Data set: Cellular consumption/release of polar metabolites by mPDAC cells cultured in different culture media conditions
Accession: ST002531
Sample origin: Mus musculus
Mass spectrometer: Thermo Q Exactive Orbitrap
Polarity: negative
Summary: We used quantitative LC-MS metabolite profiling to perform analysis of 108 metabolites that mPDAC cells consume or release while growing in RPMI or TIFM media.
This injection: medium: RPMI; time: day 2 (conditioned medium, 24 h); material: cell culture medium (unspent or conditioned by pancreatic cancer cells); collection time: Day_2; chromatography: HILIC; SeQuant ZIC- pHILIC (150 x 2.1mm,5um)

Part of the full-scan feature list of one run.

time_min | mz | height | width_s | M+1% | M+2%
1.39 | 115.921 | 2.1e4 | 16 | - | -
1.41 | 638.022 | 2.6e4 | 9 | - | -
1.41 | 502.849 | 1.9e4 | 60 | - | -
1.47 | 137.968 | 1.9e4 | 17 | - | -
1.47 | 379.912 | 1.9e4 | 62 | - | -
1.51 | 277.966 | 3.1e4 | 33 | - | -
1.51 | 104.004 | 2.6e4 | 15 | - | -
1.53 | 157.052 | 1.9e4 | 17 | - | -
1.55 | 420.858 | 2.0e4 | 21 | - | -
1.55 | 116.026 | 1.9e4 | 16 | - | -
1.55 | 99.021 | 1.9e4 | 15 | - | -
1.59 | 232.926 | 5.9e4 | 91 | - | -
1.61 | 252.886 | 5.6e4 | 83 | - | -
1.61 | 411.093 | 4.6e4 | 73 | - | -
1.65 | 85.005 | 2.4e4 | 15 | - | -
1.67 | 499.153 | 2.4e4 | 61 | - | -
1.69 | 424.003 | 2.5e4 | 10 | - | -
1.71 | 208.936 | 4.3e4 | 7 | - | -
1.77 | 238.110 | 3.3e4 | 7 | - | -
1.77 | 132.869 | 2.6e4 | 5 | - | -
1.79 | 479.289 | 4.9e4 | 5 | - | -
1.79 | 889.738 | 3.7e4 | 5 | - | -
1.79 | 133.993 | 3.4e4 | 7 | - | -
1.79 | 98.526 | 2.4e4 | 5 | - | -
1.81 | 785.646 | 1.9e5 | 9 | - | -
1.81 | 797.637 | 1.6e5 | 25 | - | -
1.81 | 874.659 | 1.4e5 | 11 | - | -
1.81 | 221.156 | 3.6e4 | 7 | - | -
1.81 | 86.406 | 2.7e4 | 7 | - | -
1.83 | 878.688 | 1.9e5 | 28 | - | -
1.83 | 826.663 | 1.8e5 | 8 | - | -
1.83 | 787.661 | 1.7e5 | 14 | - | -
1.83 | 165.042 | 1.3e5 | 20 | - | -
1.83 | 91.031 | 7.2e4 | 5 | - | -
1.83 | 313.081 | 5.3e4 | 6 | - | -
1.85 | 775.627 | 1.7e5 | 7 | - | -
1.85 | 123.903 | 1.2e5 | 22 | - | -
1.85 | 316.183 | 1.0e5 | 8 | - | -
1.85 | 465.293 | 7.2e4 | 5 | - | -
1.85 | 336.330 | 6.3e4 | 3 | - | -
1.87 | 796.626 | 1.6e5 | 13 | - | -
1.87 | 239.061 | 1.3e5 | 8 | - | -
1.87 | 807.678 | 1.3e5 | 8 | - | -
1.87 | 809.693 | 1.2e5 | 6 | - | -
1.87 | 824.648 | 1.2e5 | 12 | - | -
1.87 | 119.312 | 7.6e4 | 5 | - | -
1.89 | 875.670 | 1.9e5 | 17 | - | -
1.89 | 96.978 | 1.9e5 | 53 | - | -
1.89 | 340.994 | 1.5e5 | 13 | - | -
1.89 | 755.663 | 1.4e5 | 20 | - | -
1.89 | 98.809 | 1.3e5 | 7 | - | -
1.89 | 904.696 | 1.2e5 | 11 | - | -
1.89 | 811.708 | 1.2e5 | 9 | - | -
1.89 | 906.711 | 1.1e5 | 14 | - | -
1.89 | 455.195 | 9.2e4 | 6 | - | -
1.89 | 74.210 | 8.8e4 | 7 | - | -
1.91 | 255.269 | 2.1e5 | 9 | - | -
1.91 | 715.617 | 2.0e5 | 13 | - | -
1.91 | 395.247 | 1.9e5 | 8 | - | -
1.91 | 115.931 | 1.7e5 | 3 | - | -
1.91 | 523.383 | 1.7e5 | 12 | - | -
1.91 | 457.230 | 1.7e5 | 27 | - | -
1.91 | 349.279 | 1.6e5 | 16 | - | -
1.91 | 751.634 | 1.5e5 | 14 | - | -
1.91 | 890.743 | 1.4e5 | 22 | - | -
1.91 | 436.948 | 1.2e5 | 8 | - | -
1.91 | 287.174 | 1.1e5 | 23 | - | -
1.91 | 115.603 | 1.1e5 | 17 | - | -
1.91 | 206.056 | 1.1e5 | 10 | - | -
1.91 | 77.288 | 1.0e5 | 6 | - | -
1.91 | 113.226 | 8.8e4 | 21 | - | -
1.91 | 140.835 | 8.6e4 | 7 | - | -
1.91 | 90.447 | 8.0e4 | 16 | - | -
1.91 | 152.924 | 7.7e4 | 19 | - | -
1.93 | 297.246 | 2.3e5 | 16 | - | -
1.93 | 255.213 | 2.1e5 | 7 | - | -
1.93 | 321.213 | 1.8e5 | 16 | - | -
1.93 | 232.614 | 1.6e5 | 16 | - | -
1.93 | 353.219 | 1.4e5 | 19 | - | -
1.93 | 192.245 | 1.3e5 | 21 | - | -
1.93 | 237.872 | 1.2e5 | 14 | - | -
1.93 | 165.602 | 1.1e5 | 14 | - | -
1.93 | 173.091 | 1.1e5 | 17 | - | -
1.93 | 93.007 | 1.1e5 | 13 | - | -
1.93 | 367.235 | 1.0e5 | 7 | - | -
1.93 | 395.754 | 9.8e4 | 13 | - | -
1.93 | 108.137 | 9.3e4 | 20 | - | -
1.93 | 74.204 | 8.1e4 | 19 | - | -
1.93 | 94.328 | 7.9e4 | 7 | - | -
1.95 | 70.818 | 2.2e5 | 17 | - | -
1.95 | 662.397 | 2.0e5 | 12 | - | -
1.95 | 301.241 | 2.0e5 | 17 | - | -
1.95 | 669.483 | 1.9e5 | 8 | - | -
1.95 | 778.650 | 1.7e5 | 20 | - | -
1.95 | 159.567 | 1.7e5 | 20 | - | -
1.95 | 350.359 | 1.7e5 | 15 | - | -
1.95 | 115.948 | 1.5e5 | 8 | - | -
1.95 | 224.263 | 1.4e5 | 7 | - | -
1.95 | 245.161 | 1.3e5 | 21 | - | -
1.95 | 230.305 | 1.3e5 | 15 | - | -
1.95 | 143.302 | 1.3e5 | 6 | - | -
1.95 | 373.172 | 1.2e5 | 14 | - | -
1.95 | 98.790 | 1.1e5 | 16 | - | -
1.95 | 227.528 | 1.1e5 | 12 | - | -
1.95 | 320.559 | 1.1e5 | 13 | - | -
1.95 | 71.795 | 1.1e5 | 19 | - | -
1.95 | 96.133 | 1.0e5 | 16 | - | -
1.95 | 80.141 | 1.0e5 | 8 | - | -
1.95 | 75.796 | 9.9e4 | 13 | - | -
1.95 | 133.802 | 9.7e4 | 16 | - | -
1.95 | 103.898 | 9.6e4 | 15 | - | -
1.95 | 98.797 | 9.6e4 | 16 | - | -
1.95 | 155.718 | 9.3e4 | 17 | - | -
1.95 | 74.222 | 9.3e4 | 7 | - | -
1.95 | 86.021 | 9.0e4 | 10 | - | -
1.95 | 166.920 | 8.2e4 | 16 | - | -
1.95 | 166.994 | 7.8e4 | 10 | - | -
1.97 | 655.468 | 2.2e5 | 8 | - | -
1.97 | 700.444 | 2.2e5 | 20 | - | -
1.97 | 376.318 | 2.1e5 | 17 | - | -
1.97 | 321.177 | 2.0e5 | 13 | - | -
1.97 | 865.185 | 2.0e5 | 21 | - | -
1.97 | 423.935 | 1.8e5 | 21 | - | -
1.97 | 353.203 | 1.8e5 | 9 | - | -
1.97 | 159.450 | 1.7e5 | 14 | - | -
1.97 | 210.349 | 1.5e5 | 14 | - | -
1.97 | 98.788 | 1.4e5 | 16 | - | -
1.97 | 411.495 | 1.4e5 | 13 | - | -
1.97 | 469.739 | 1.3e5 | 14 | - | -
1.97 | 115.943 | 1.3e5 | 14 | - | -
1.97 | 216.295 | 1.3e5 | 15 | - | -
1.97 | 137.992 | 1.2e5 | 15 | - | -
1.97 | 133.054 | 1.2e5 | 15 | - | -
1.97 | 128.692 | 1.2e5 | 20 | - | -
1.97 | 271.320 | 1.2e5 | 13 | - | -
1.97 | 85.176 | 1.2e5 | 10 | - | -
1.97 | 166.981 | 1.1e5 | 9 | - | -
1.97 | 97.521 | 1.1e5 | 15 | - | -
1.97 | 102.876 | 1.1e5 | 16 | - | -
1.97 | 74.192 | 1.1e5 | 14 | - | -
1.97 | 125.903 | 1.1e5 | 17 | - | -
1.97 | 197.527 | 1.1e5 | 14 | - | -
1.97 | 136.087 | 1.0e5 | 20 | - | -
1.97 | 144.137 | 1.0e5 | 21 | - | -
1.97 | 86.409 | 1.0e5 | 19 | - | -
1.97 | 176.458 | 9.7e4 | 17 | - | -
1.97 | 74.213 | 9.6e4 | 19 | - | -
1.97 | 192.224 | 9.5e4 | 8 | - | -
1.97 | 74.531 | 9.5e4 | 19 | - | -
1.97 | 312.355 | 9.3e4 | 20 | - | -
1.97 | 115.905 | 9.1e4 | 10 | - | -
1.97 | 107.595 | 8.9e4 | 17 | - | -
1.97 | 98.780 | 8.8e4 | 8 | - | -
1.97 | 90.031 | 8.8e4 | 17 | - | -
1.97 | 75.477 | 8.6e4 | 19 | - | -
1.97 | 85.199 | 8.4e4 | 13 | - | -
1.97 | 73.602 | 8.0e4 | 21 | - | -
1.97 | 141.648 | 7.9e4 | 14 | - | -
1.99 | 712.585 | 1.9e5 | 14 | - | -
1.99 | 553.788 | 1.9e5 | 7 | - | -
1.99 | 273.631 | 1.8e5 | 12 | - | -
1.99 | 337.208 | 1.7e5 | 12 | - | -
1.99 | 613.548 | 1.6e5 | 8 | - | -
1.99 | 88.782 | 1.4e5 | 14 | - | -
1.99 | 168.752 | 1.4e5 | 13 | - | -
1.99 | 104.413 | 1.4e5 | 17 | - | -
1.99 | 385.318 | 1.4e5 | 15 | - | -
1.99 | 221.007 | 1.3e5 | 17 | - | -
1.99 | 384.521 | 1.3e5 | 21 | - | -
1.99 | 254.238 | 1.3e5 | 14 | - | -
1.99 | 188.417 | 1.3e5 | 14 | - | -
1.99 | 271.360 | 1.3e5 | 7 | - | -
1.99 | 256.745 | 1.2e5 | 15 | - | -
1.99 | 89.206 | 1.2e5 | 20 | - | -
1.99 | 115.933 | 1.2e5 | 12 | - | -
1.99 | 211.733 | 1.2e5 | 20 | - | -
1.99 | 149.316 | 1.2e5 | 19 | - | -
1.99 | 162.540 | 1.2e5 | 15 | - | -
1.99 | 119.313 | 1.2e5 | 14 | - | -
1.99 | 279.166 | 1.2e5 | 15 | - | -
1.99 | 301.905 | 1.1e5 | 20 | - | -
1.99 | 121.884 | 1.1e5 | 12 | - | -
1.99 | 205.875 | 1.1e5 | 17 | - | -
1.99 | 74.195 | 1.1e5 | 13 | - | -
1.99 | 123.870 | 1.1e5 | 15 | - | -
1.99 | 115.003 | 1.0e5 | 16 | - | -
1.99 | 360.118 | 9.8e4 | 26 | - | -
1.99 | 85.251 | 9.6e4 | 20 | - | -
1.99 | 117.436 | 9.5e4 | 9 | - | -
1.99 | 79.106 | 9.4e4 | 17 | - | -
1.99 | 77.288 | 9.1e4 | 6 | - | -
1.99 | 82.636 | 9.0e4 | 19 | - | -
1.99 | 146.693 | 8.7e4 | 14 | - | -
1.99 | 113.813 | 8.5e4 | 15 | - | -
1.99 | 91.714 | 8.2e4 | 10 | - | -
1.99 | 137.986 | 8.1e4 | 21 | - | -
1.99 | 88.799 | 7.5e4 | 23 | - | -
2.01 | 752.644 | 2.0e5 | 17 | - | -
2.01 | 269.273 | 1.7e5 | 12 | - | -
2.01 | 92.471 | 1.4e5 | 19 | - | -
